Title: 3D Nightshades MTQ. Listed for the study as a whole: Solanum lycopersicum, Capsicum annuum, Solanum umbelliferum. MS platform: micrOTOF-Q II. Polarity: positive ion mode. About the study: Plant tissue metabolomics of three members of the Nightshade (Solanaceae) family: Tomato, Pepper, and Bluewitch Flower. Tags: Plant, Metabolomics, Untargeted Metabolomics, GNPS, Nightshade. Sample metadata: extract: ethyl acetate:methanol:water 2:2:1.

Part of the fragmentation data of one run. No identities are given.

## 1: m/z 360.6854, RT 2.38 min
mz <- c(91.050, 112.106, 119.044, 123.045, 124.047, 129.138, 150.031, 153.055, 165.055, 178.030, 193.052, 194.054, 222.115, 223.121, 252.126, 270.150, 291.162, 293.188, 294.187, 312.089, 354.103, 360.685)
intensity <- c(44, 120, 45, 358, 71, 44, 122, 51, 149, 240, 417, 64, 1000, 35, 30, 75, 29, 472, 87, 88, 31, 35)

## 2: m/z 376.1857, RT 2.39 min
mz <- c(112.103, 123.045, 129.140, 150.031, 153.055, 165.057, 178.030, 191.044, 192.066, 193.053, 222.116, 223.113, 250.110, 252.124, 255.213, 293.190, 294.196, 321.178, 323.201, 324.203, 353.694, 367.269)
intensity <- c(115, 300, 172, 101, 666, 149, 208, 90, 179, 789, 1000, 171, 181, 402, 94, 666, 141, 105, 429, 88, 99, 122)

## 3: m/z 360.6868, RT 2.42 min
mz <- c(112.107, 123.044, 145.032, 150.036, 153.055, 163.040, 176.036, 178.028, 193.050, 194.062, 220.099, 222.115, 223.118, 245.051, 261.036, 270.146, 279.041, 291.172, 293.187, 312.086, 325.679, 360.692)
intensity <- c(226, 721, 110, 141, 145, 202, 120, 247, 400, 115, 168, 1000, 122, 103, 94, 184, 101, 119, 387, 186, 95, 102)

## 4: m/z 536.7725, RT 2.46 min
mz <- c(112.075, 414.336, 456.198, 457.207, 457.710, 526.758, 527.260, 527.767, 528.268, 528.769, 529.270)
intensity <- c(24, 38, 43, 91, 46, 57, 28, 1000, 568, 185, 51)

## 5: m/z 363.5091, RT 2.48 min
mz <- c(112.077, 123.043, 153.054, 158.998, 161.134, 182.038, 191.040, 193.049, 201.009, 219.019, 222.115, 237.035, 242.056, 255.214, 257.061, 261.035, 263.056, 273.225, 293.186, 314.246, 347.092, 354.100)
intensity <- c(247, 1000, 473, 278, 414, 260, 462, 502, 487, 586, 958, 398, 862, 421, 391, 354, 260, 558, 366, 274, 230, 232)

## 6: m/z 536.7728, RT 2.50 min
mz <- c(161.135, 255.218, 414.337, 432.347, 456.200, 456.703, 457.209, 457.711, 458.211, 458.715, 526.758, 527.260, 527.766, 528.267, 528.768, 529.271, 536.772)
intensity <- c(43, 25, 36, 34, 89, 50, 624, 365, 96, 27, 99, 57, 1000, 508, 179, 43, 109)

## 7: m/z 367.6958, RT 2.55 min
mz <- c(123.045, 124.045, 129.138, 137.060, 155.118, 164.072, 165.058, 190.055, 191.060, 192.067, 213.095, 222.116, 223.117, 236.132, 293.188, 300.128, 308.093, 310.108, 326.105, 327.109, 342.136, 350.106)
intensity <- c(597, 54, 55, 50, 100, 57, 121, 162, 73, 107, 54, 1000, 133, 74, 126, 97, 90, 93, 431, 111, 65, 53)

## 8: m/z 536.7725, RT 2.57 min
mz <- c(161.135, 414.337, 432.348, 435.278, 456.201, 456.704, 457.208, 457.713, 458.213, 458.713, 499.238, 499.735, 513.248, 519.755, 526.761, 527.255, 527.765, 528.268, 528.769, 529.270, 533.760, 536.774)
intensity <- c(48, 35, 38, 27, 35, 22, 1000, 476, 154, 45, 41, 27, 22, 26, 56, 43, 954, 553, 196, 65, 31, 163)

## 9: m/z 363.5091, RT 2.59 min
mz <- c(107.085, 112.111, 123.045, 150.033, 153.115, 155.117, 162.064, 163.043, 165.054, 176.040, 183.148, 190.057, 193.054, 213.091, 222.114, 233.048, 255.208, 261.035, 273.228, 293.190, 326.108, 350.109)
intensity <- c(105, 220, 447, 117, 107, 133, 115, 101, 153, 107, 121, 179, 159, 141, 1000, 105, 127, 147, 111, 310, 534, 107)

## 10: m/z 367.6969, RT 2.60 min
mz <- c(112.109, 123.044, 165.058, 190.051, 191.058, 192.065, 213.091, 222.115, 223.117, 236.133, 280.230, 281.234, 293.188, 300.125, 308.094, 326.105, 327.112, 328.114, 342.135, 350.101, 351.302, 367.692)
intensity <- c(78, 574, 110, 88, 99, 100, 65, 1000, 168, 139, 234, 73, 143, 74, 66, 490, 139, 59, 63, 70, 77, 71)

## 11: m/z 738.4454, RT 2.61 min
mz <- c(162.129, 193.051, 220.102, 222.116, 236.132, 255.214, 293.189, 294.194, 425.166, 497.246, 527.282, 719.330, 734.376, 735.383, 736.426, 738.444)
intensity <- c(18, 11, 9, 41, 9, 16, 15, 13, 10, 13, 10, 10, 10, 24, 447, 1000)

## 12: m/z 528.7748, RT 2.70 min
mz <- c(147.117, 161.130, 193.057, 255.212, 415.334, 416.353, 417.354, 456.196, 457.207, 457.709, 458.208, 462.744, 511.759, 518.759, 519.764, 520.262, 520.764, 523.747, 525.748, 526.251, 527.256, 528.774)
intensity <- c(6, 8, 6, 17, 6, 38, 16, 8, 72, 32, 15, 7, 8, 9, 29, 51, 17, 6, 9, 8, 12, 1000)

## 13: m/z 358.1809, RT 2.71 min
mz <- c(112.112, 161.132, 179.050, 181.086, 222.113, 237.026, 242.063, 252.113, 255.218, 257.059, 258.111, 261.031, 273.222, 309.149, 322.654, 332.133, 334.162, 338.684, 342.676, 349.664, 350.672, 358.186)
intensity <- c(148, 136, 78, 84, 169, 90, 148, 107, 143, 112, 101, 167, 120, 98, 143, 80, 129, 84, 96, 112, 112, 1000)

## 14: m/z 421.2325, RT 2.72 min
mz <- c(106.028, 107.033, 124.038, 125.123, 176.153, 198.163, 222.124, 250.073, 251.076, 268.081, 340.201, 340.704, 341.210, 341.711, 395.143, 412.323, 413.327, 414.334, 415.335, 416.346, 417.354, 419.351)
intensity <- c(56, 35, 185, 41, 34, 42, 34, 53, 43, 201, 1000, 433, 313, 220, 37, 884, 323, 207, 81, 30, 71, 31)

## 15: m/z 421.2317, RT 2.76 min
mz <- c(97.028, 99.042, 106.025, 107.030, 124.038, 125.123, 162.124, 248.124, 250.070, 268.083, 269.086, 340.204, 340.705, 341.212, 341.714, 342.204, 361.210, 394.320, 412.321, 413.325, 414.337, 415.341)
intensity <- c(33, 29, 107, 27, 350, 28, 59, 27, 90, 338, 39, 1000, 416, 632, 264, 51, 37, 63, 859, 143, 696, 235)

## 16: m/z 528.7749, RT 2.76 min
mz <- c(145.046, 193.051, 255.220, 273.224, 414.339, 415.334, 416.358, 417.353, 432.347, 435.279, 455.190, 456.192, 457.206, 457.716, 519.254, 519.771, 520.258, 520.762, 525.739, 526.758, 527.259, 528.775)
intensity <- c(12, 13, 13, 13, 16, 15, 37, 12, 23, 19, 28, 23, 62, 67, 18, 24, 27, 18, 14, 93, 86, 1000)

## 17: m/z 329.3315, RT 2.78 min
mz <- c(102.088, 112.111, 113.113, 127.112, 129.138, 131.050, 184.171, 185.168, 198.190, 212.207, 238.226, 239.219, 255.243, 256.255, 272.271, 312.297, 313.308, 327.331, 329.331)
intensity <- c(56, 1000, 118, 84, 162, 42, 460, 77, 79, 49, 104, 98, 342, 72, 52, 163, 61, 83, 706)

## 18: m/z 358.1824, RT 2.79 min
mz <- c(110.094, 123.042, 191.041, 230.080, 237.035, 245.097, 251.103, 298.119, 300.130, 307.135, 310.103, 322.651, 334.168, 334.662, 337.689, 342.666, 343.175, 349.669, 350.170, 350.673, 351.667, 358.186)
intensity <- c(94, 224, 108, 99, 122, 97, 149, 148, 113, 118, 153, 109, 153, 194, 118, 113, 101, 146, 135, 158, 106, 1000)

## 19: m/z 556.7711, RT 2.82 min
mz <- c(253.194, 388.700, 389.204, 414.336, 454.720, 456.199, 456.705, 457.204, 469.728, 470.228, 512.241, 512.744, 517.759, 518.248, 518.746, 526.758, 527.259, 527.763, 528.265, 535.748, 536.252, 556.769)
intensity <- c(72, 87, 72, 77, 54, 258, 133, 77, 348, 129, 109, 64, 55, 106, 62, 1000, 713, 351, 90, 652, 212, 268)

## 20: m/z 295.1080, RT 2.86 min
mz <- c(97.026, 98.026, 99.037, 103.041, 109.023, 115.038, 116.040, 127.043, 128.044, 133.049, 145.066, 163.039)
intensity <- c(1000, 36, 62, 100, 36, 830, 73, 68, 27, 117, 33, 34)

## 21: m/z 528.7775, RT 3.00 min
mz <- c(161.133, 255.213, 358.176, 416.355, 417.356, 457.208, 457.711, 458.210, 519.770, 520.264, 520.763, 528.776)
intensity <- c(9, 11, 11, 30, 12, 57, 26, 7, 38, 36, 16, 1000)

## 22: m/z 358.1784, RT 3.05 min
mz <- c(97.028, 98.971, 161.136, 191.043, 201.009, 219.021, 237.030, 242.057, 248.053, 255.216, 256.218, 257.065, 261.027, 273.028, 273.223, 279.043, 308.084, 314.158, 316.268, 317.692, 318.182, 321.047)
intensity <- c(486, 475, 449, 683, 611, 1000, 499, 879, 315, 939, 341, 893, 617, 417, 575, 811, 569, 388, 567, 341, 336, 365)

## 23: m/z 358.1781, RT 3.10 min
mz <- c(161.136, 177.011, 191.045, 201.012, 219.018, 221.042, 237.026, 242.055, 248.056, 255.212, 257.062, 261.031, 263.061, 273.020, 273.223, 279.040, 308.076, 314.161, 316.261, 326.695, 329.089, 345.055)
intensity <- c(807, 414, 452, 699, 758, 505, 441, 871, 570, 1000, 796, 699, 709, 365, 893, 758, 645, 839, 564, 452, 387, 559)

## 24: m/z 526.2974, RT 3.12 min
mz <- c(97.027, 127.037, 133.049, 145.049, 161.135, 241.073, 255.214, 414.334, 416.353, 417.353, 430.365, 447.743, 456.197, 457.207, 457.714, 458.215, 462.754, 479.131, 518.761, 519.767, 520.265, 520.765)
intensity <- c(57, 49, 50, 90, 190, 68, 154, 67, 623, 229, 122, 75, 90, 1000, 284, 76, 149, 86, 85, 562, 568, 108)

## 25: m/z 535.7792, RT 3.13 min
mz <- c(97.025, 140.140, 167.067, 255.221, 257.019, 430.366, 431.365, 456.199, 456.699, 457.207, 457.713, 469.757, 471.732, 478.726, 506.252, 526.775, 527.258, 527.763, 528.265, 529.293, 533.778, 535.779)
intensity <- c(9, 10, 9, 12, 9, 29, 9, 9, 10, 40, 23, 20, 13, 9, 10, 33, 54, 43, 26, 10, 9, 1000)

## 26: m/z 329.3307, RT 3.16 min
mz <- c(112.112, 113.118, 127.111, 129.137, 131.045, 145.059, 183.190, 184.173, 212.202, 238.212, 255.242, 256.246, 312.305, 327.312, 329.334)
intensity <- c(969, 99, 127, 200, 101, 61, 53, 368, 72, 75, 621, 99, 226, 83, 1000)

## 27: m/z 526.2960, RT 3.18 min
mz <- c(114.093, 115.042, 127.037, 145.101, 159.121, 161.132, 253.204, 255.214, 414.335, 416.357, 417.354, 456.201, 456.706, 457.209, 457.710, 458.216, 462.759, 518.761, 519.263, 519.766, 520.265, 520.763)
intensity <- c(80, 121, 109, 90, 125, 214, 93, 144, 204, 529, 315, 211, 107, 1000, 514, 121, 127, 219, 186, 788, 458, 213)

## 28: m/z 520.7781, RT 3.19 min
mz <- c(97.028, 124.041, 127.039, 145.046, 159.115, 161.135, 197.025, 222.111, 255.218, 352.844, 414.335, 416.354, 417.355, 418.349, 418.828, 449.211, 469.717, 489.340, 491.728, 510.607, 515.748, 520.775)
intensity <- c(101, 65, 76, 70, 62, 90, 57, 56, 115, 70, 85, 774, 438, 100, 49, 89, 74, 193, 60, 69, 49, 1000)

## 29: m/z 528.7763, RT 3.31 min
mz <- c(126.127, 145.052, 161.134, 255.212, 416.355, 417.358, 456.202, 457.208, 457.707, 458.205, 462.756, 519.259, 519.769, 520.267, 520.765, 521.267, 528.773)
intensity <- c(5, 6, 8, 7, 21, 11, 7, 58, 37, 12, 5, 6, 30, 24, 20, 6, 1000)

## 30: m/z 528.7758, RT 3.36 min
mz <- c(133.102, 161.136, 255.212, 416.352, 417.357, 456.202, 456.694, 457.208, 457.711, 462.755, 518.766, 519.265, 519.766, 520.264, 520.763, 528.775)
intensity <- c(6, 7, 10, 20, 13, 6, 6, 53, 36, 6, 9, 8, 35, 34, 17, 1000)

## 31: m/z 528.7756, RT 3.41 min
mz <- c(97.060, 107.085, 115.038, 161.132, 253.194, 255.217, 416.354, 417.351, 456.199, 457.207, 457.712, 458.211, 479.134, 518.760, 519.260, 519.766, 520.261, 520.775, 528.773)
intensity <- c(8, 6, 5, 8, 6, 10, 19, 10, 6, 54, 19, 9, 7, 10, 8, 27, 29, 10, 1000)

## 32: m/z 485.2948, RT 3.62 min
mz <- c(133.102, 158.082, 185.128, 199.152, 209.137, 213.169, 227.157, 228.147, 241.193, 319.243, 320.243, 337.253, 338.260, 412.284, 413.287, 414.293, 430.292, 431.295, 448.304, 456.252, 470.290, 474.262)
intensity <- c(32, 45, 36, 53, 53, 44, 61, 25, 34, 75, 36, 517, 102, 1000, 308, 57, 141, 56, 67, 25, 54, 33)

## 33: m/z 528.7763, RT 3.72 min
mz <- c(114.096, 124.112, 148.118, 341.143, 386.874, 392.650, 416.355, 447.755, 456.196, 456.707, 457.206, 457.707, 458.216, 476.254, 511.760, 518.752, 519.783, 520.264, 520.766, 521.273, 526.741, 528.774)
intensity <- c(9, 19, 9, 9, 7, 8, 21, 11, 10, 19, 68, 24, 12, 11, 9, 11, 33, 47, 10, 14, 8, 1000)

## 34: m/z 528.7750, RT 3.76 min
mz <- c(97.022, 115.037, 145.098, 147.124, 253.196, 255.216, 416.351, 417.341, 434.482, 456.188, 457.212, 457.708, 458.215, 461.723, 462.740, 463.249, 519.260, 519.768, 520.261, 520.764, 521.253, 528.774)
intensity <- c(11, 10, 15, 11, 10, 18, 34, 15, 10, 12, 62, 39, 10, 13, 11, 16, 13, 32, 60, 20, 16, 1000)

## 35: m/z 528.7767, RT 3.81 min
mz <- c(95.048, 126.126, 161.133, 255.219, 290.120, 325.109, 387.199, 391.653, 416.357, 417.362, 437.197, 456.192, 456.701, 457.207, 457.706, 458.207, 458.712, 518.767, 519.762, 520.268, 520.778, 528.774)
intensity <- c(13, 9, 8, 12, 8, 11, 12, 11, 21, 12, 9, 8, 12, 100, 57, 12, 11, 9, 41, 30, 19, 1000)

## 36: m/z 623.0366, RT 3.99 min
mz <- c(125.991, 269.945, 274.934, 287.949, 289.951, 290.932, 309.957, 331.957, 349.968, 351.965, 393.970, 413.981, 415.972, 455.989, 457.978, 475.992, 477.989, 528.770, 540.003, 541.008, 558.017, 623.031)
intensity <- c(100, 107, 73, 92, 127, 82, 121, 93, 66, 99, 266, 208, 153, 178, 74, 234, 597, 70, 1000, 110, 389, 760)

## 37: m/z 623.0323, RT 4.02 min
mz <- c(206.973, 245.941, 247.932, 267.948, 269.940, 287.952, 289.949, 291.944, 331.950, 351.961, 353.953, 393.971, 413.984, 415.971, 455.986, 457.982, 475.994, 477.992, 540.003, 541.003, 558.013, 623.033)
intensity <- c(89, 141, 98, 88, 94, 77, 93, 71, 131, 111, 76, 235, 117, 157, 187, 73, 187, 284, 1000, 76, 325, 710)

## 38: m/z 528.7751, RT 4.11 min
mz <- c(131.089, 161.134, 185.035, 277.068, 281.061, 358.839, 416.349, 417.362, 456.715, 457.207, 457.714, 458.223, 462.746, 482.372, 497.711, 519.262, 519.445, 519.773, 520.256, 520.769, 521.246, 528.773)
intensity <- c(11, 16, 10, 12, 10, 10, 30, 15, 13, 67, 36, 23, 10, 15, 10, 18, 11, 25, 44, 26, 14, 1000)

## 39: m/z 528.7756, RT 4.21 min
mz <- c(124.112, 135.119, 147.119, 161.132, 255.212, 267.089, 297.980, 414.339, 416.351, 417.359, 451.494, 456.184, 457.209, 457.707, 458.201, 458.699, 519.246, 519.762, 520.266, 520.761, 521.275, 528.773)
intensity <- c(11, 12, 17, 23, 10, 9, 12, 13, 39, 14, 12, 11, 89, 37, 20, 11, 16, 59, 46, 14, 11, 1000)

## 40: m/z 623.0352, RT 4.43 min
mz <- c(204.976, 245.937, 267.944, 269.937, 274.936, 289.950, 290.930, 331.956, 351.961, 373.966, 393.971, 413.978, 415.971, 455.984, 457.987, 475.998, 477.988, 478.990, 540.003, 541.002, 558.013, 623.029)
intensity <- c(76, 108, 88, 114, 81, 140, 191, 173, 119, 73, 219, 223, 215, 194, 80, 198, 481, 102, 1000, 156, 495, 999)

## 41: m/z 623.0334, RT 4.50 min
mz <- c(246.921, 247.933, 274.934, 287.949, 289.951, 290.929, 291.941, 331.957, 351.964, 353.960, 391.975, 393.965, 413.978, 415.968, 455.987, 457.982, 475.988, 477.988, 540.002, 541.010, 558.014, 623.029)
intensity <- c(91, 89, 84, 94, 212, 135, 69, 169, 83, 76, 68, 225, 89, 173, 178, 74, 174, 303, 1000, 169, 223, 877)

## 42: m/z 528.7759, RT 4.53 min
mz <- c(124.115, 161.135, 255.209, 340.107, 416.356, 456.187, 456.718, 457.207, 457.711, 458.197, 458.708, 499.219, 519.277, 519.775, 520.265, 520.768, 520.870, 526.416, 528.774)
intensity <- c(16, 38, 18, 24, 22, 31, 20, 273, 95, 71, 15, 32, 18, 39, 36, 45, 22, 23, 1000)

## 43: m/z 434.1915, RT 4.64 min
mz <- c(107.082, 119.086, 120.090, 131.016, 133.066, 135.080, 166.039, 233.092, 303.117, 373.270)
intensity <- c(70, 1000, 96, 68, 52, 267, 64, 52, 115, 44)

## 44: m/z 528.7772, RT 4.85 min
mz <- c(161.135, 318.093, 356.139, 416.352, 447.750, 456.193, 457.204, 457.711, 519.771, 520.267, 521.263, 528.770)
intensity <- c(32, 65, 45, 58, 45, 75, 136, 84, 63, 38, 51, 1000)

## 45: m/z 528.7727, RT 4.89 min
mz <- c(457.190, 457.711, 520.252, 521.279, 528.772)
intensity <- c(69, 86, 77, 45, 1000)

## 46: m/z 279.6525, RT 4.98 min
mz <- c(124.999, 131.002, 136.931, 139.030, 150.033, 154.940, 156.943, 167.022, 172.944, 181.027, 184.076, 189.042, 191.085, 209.931, 216.991, 222.030, 235.115, 240.101, 241.108, 257.112, 271.111)
intensity <- c(495, 320, 311, 180, 223, 160, 194, 311, 228, 379, 888, 136, 223, 141, 335, 262, 131, 1000, 131, 330, 175)

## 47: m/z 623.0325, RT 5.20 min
mz <- c(125.989, 245.936, 267.951, 269.943, 289.950, 291.939, 309.954, 331.958, 333.955, 373.963, 393.971, 395.967, 413.978, 415.980, 455.988, 457.996, 475.995, 477.992, 540.005, 541.007, 558.016, 623.027)
intensity <- c(74, 138, 80, 120, 89, 111, 90, 154, 78, 76, 201, 87, 208, 115, 162, 75, 302, 337, 1000, 95, 295, 802)

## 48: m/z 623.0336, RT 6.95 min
mz <- c(247.936, 267.945, 274.929, 287.947, 289.954, 290.926, 310.994, 311.953, 329.957, 331.958, 351.959, 371.973, 393.975, 413.982, 415.974, 455.990, 475.990, 477.984, 540.006, 541.008, 558.018, 623.032)
intensity <- c(117, 87, 119, 105, 105, 111, 110, 141, 139, 160, 161, 115, 255, 233, 182, 110, 279, 536, 1000, 187, 319, 791)

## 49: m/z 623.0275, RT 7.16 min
mz <- c(291.936, 413.976, 415.968, 511.400, 512.401, 531.241, 539.997, 549.251, 558.014, 559.244, 561.247, 562.254, 563.271, 589.243, 591.250, 592.248, 593.280, 594.282, 605.228, 619.300, 621.270, 623.031)
intensity <- c(32, 34, 52, 57, 61, 47, 201, 49, 42, 38, 152, 59, 39, 44, 150, 42, 69, 42, 29, 29, 1000, 677)

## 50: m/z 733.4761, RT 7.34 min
mz <- c(95.079, 134.976, 169.027, 261.216, 263.234, 325.220, 438.213, 453.231, 454.237, 538.476, 599.500, 600.502, 601.514, 602.525, 621.487, 622.487, 623.501, 624.510, 625.511, 672.475, 731.459, 733.472)
intensity <- c(109, 221, 92, 84, 167, 79, 71, 298, 152, 90, 647, 478, 226, 163, 1000, 538, 84, 127, 81, 71, 146, 125)

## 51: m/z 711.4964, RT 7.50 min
mz <- c(95.083, 105.067, 107.084, 109.099, 113.000, 119.087, 121.101, 123.114, 134.984, 245.225, 263.241, 337.275, 338.282, 453.234, 575.495, 576.507, 597.485, 598.492, 599.500, 600.506, 601.506, 602.525)
intensity <- c(105, 42, 62, 72, 39, 46, 85, 57, 38, 87, 194, 225, 98, 59, 94, 52, 108, 67, 1000, 461, 191, 43)

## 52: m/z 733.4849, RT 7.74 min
mz <- c(91.051, 95.080, 109.099, 119.081, 123.112, 134.981, 147.119, 184.074, 263.240, 267.273, 313.271, 453.235, 471.250, 599.506, 600.509, 601.513, 612.408, 621.481, 622.488, 623.501, 672.433, 733.487)
intensity <- c(118, 259, 124, 108, 106, 314, 75, 312, 114, 75, 96, 318, 139, 1000, 404, 259, 90, 784, 473, 129, 78, 125)

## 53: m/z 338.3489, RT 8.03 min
mz <- c(93.067, 95.083, 97.095, 100.075, 107.085, 109.100, 111.084, 114.092, 121.102, 123.116, 125.097, 128.105, 135.116, 226.221, 247.243, 282.282, 296.331, 303.307, 304.306, 320.329, 321.318, 322.320)
intensity <- c(326, 430, 482, 407, 591, 408, 401, 345, 341, 146, 240, 179, 333, 143, 152, 143, 403, 730, 184, 142, 1000, 184)

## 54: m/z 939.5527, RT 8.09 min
mz <- c(497.183, 524.167, 556.195, 557.197, 558.197, 559.198, 569.202, 570.207, 574.206, 575.209, 587.214, 588.217, 597.199, 598.199, 629.223, 630.226, 631.226, 632.227, 647.232, 661.250, 662.254, 663.249)
intensity <- c(60, 51, 1000, 554, 220, 49, 62, 40, 108, 50, 91, 38, 61, 39, 623, 321, 160, 40, 34, 430, 200, 90)

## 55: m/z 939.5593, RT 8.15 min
mz <- c(497.185, 524.168, 556.197, 557.197, 558.196, 559.199, 569.204, 570.208, 574.205, 575.209, 576.204, 587.215, 588.215, 597.199, 629.224, 630.227, 631.228, 661.254, 662.253, 663.252)
intensity <- c(39, 29, 1000, 390, 208, 46, 45, 25, 88, 40, 30, 63, 23, 29, 317, 202, 77, 125, 66, 32)

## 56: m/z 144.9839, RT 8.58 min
mz <- c(103.950, 105.952, 121.965, 123.963, 131.961, 133.957)
intensity <- c(183, 93, 1000, 430, 191, 46)

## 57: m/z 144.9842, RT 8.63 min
mz <- c(103.952, 105.952, 121.965, 122.966, 123.964, 131.959, 133.955)
intensity <- c(147, 43, 1000, 35, 326, 142, 44)

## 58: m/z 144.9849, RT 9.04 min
mz <- c(103.955, 105.952, 121.966, 122.966, 123.963, 131.961, 133.959)
intensity <- c(286, 89, 1000, 35, 385, 204, 82)

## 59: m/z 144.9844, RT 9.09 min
mz <- c(103.953, 105.951, 121.966, 122.969, 123.966, 131.962, 133.968)
intensity <- c(329, 40, 1000, 55, 221, 241, 49)

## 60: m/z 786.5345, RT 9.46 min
mz <- c(122.096, 123.091, 124.088, 125.085, 383.142, 439.205, 440.208, 495.267, 496.271, 497.271, 551.326, 552.332, 554.340, 607.392, 608.393, 663.445)
intensity <- c(204, 272, 1000, 183, 40, 174, 50, 649, 158, 25, 385, 215, 23, 235, 114, 34)

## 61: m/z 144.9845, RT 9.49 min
mz <- c(103.953, 105.952, 121.965, 122.969, 123.963, 131.962, 133.957)
intensity <- c(238, 97, 1000, 47, 371, 181, 94)

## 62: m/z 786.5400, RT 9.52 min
mz <- c(122.096, 123.091, 124.087, 125.083, 147.120, 327.082, 383.141, 439.199, 440.193, 495.260, 496.272, 551.325, 552.333, 607.388, 608.380, 663.461, 664.455)
intensity <- c(197, 454, 1000, 116, 25, 28, 55, 67, 21, 333, 99, 256, 157, 151, 47, 20, 26)

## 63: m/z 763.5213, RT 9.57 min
mz <- c(97.075, 98.068, 99.085, 100.112, 101.070, 102.124, 124.104, 326.156, 453.246, 495.258, 551.318, 608.380, 649.422, 650.475, 651.448, 652.462, 725.367, 726.380, 727.373)
intensity <- c(285, 95, 103, 56, 1000, 589, 63, 70, 43, 51, 75, 91, 43, 43, 50, 53, 342, 56, 111)
